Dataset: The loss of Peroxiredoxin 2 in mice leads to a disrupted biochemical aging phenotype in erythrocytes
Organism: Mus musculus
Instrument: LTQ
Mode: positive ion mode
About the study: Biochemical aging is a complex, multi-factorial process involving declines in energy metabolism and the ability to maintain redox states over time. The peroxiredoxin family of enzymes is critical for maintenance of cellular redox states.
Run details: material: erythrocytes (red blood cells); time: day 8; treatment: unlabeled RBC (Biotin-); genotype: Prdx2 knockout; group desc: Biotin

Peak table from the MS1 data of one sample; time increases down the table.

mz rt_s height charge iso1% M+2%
520.2 240 1.7e4 1 55 -
230.1 240 3.3e4 - - -
333.0 240 2.3e4 - - -
533.3 241 2.4e4 1 15 -
540.1 241 1.9e4 - - -
409.3 241 1.6e4 - - -
454.0 241 2.0e4 - - -
332.2 241 1.3e4 - - -
352.0 242 1.1e4 - - -
312.2 242 2.3e4 - - -
330.7 242 1.3e4 - - -
261.2 242 1.2e4 - - -
475.6 243 3.5e4 - - -
307.1 243 1.4e4 - - -
409.0 243 1.4e4 - - -
336.3 243 1.2e4 - - -
263.1 243 1.2e4 - - -
411.4 243 6.7e4 - - -
329.9 243 2.5e4 - - -
555.2 243 1.5e4 - - -
547.0 243 1.2e4 - - -
562.1 244 2.4e4 1 38 -
259.2 244 1.6e4 - - -
390.5 244 1.5e4 - - -
262.1 244 1.5e4 - - -
426.1 244 1.6e4 - - -
268.1 245 2.3e4 - - -
326.3 245 1.6e4 - - -
275.1 245 1.2e4 - - -
479.0 245 4.5e4 - - -
274.0 245 1.4e4 - - -
577.3 246 2.4e4 - - -
248.0 246 1.8e4 - - -
309.1 246 1.4e4 - - -
297.1 246 1.7e4 - - -
453.6 246 1.5e4 - - -
155.1 247 3.7e4 - - -
332.1 247 2.9e4 - - -
599.4 247 2.7e4 - - -
356.1 248 5.0e4 1 29 12
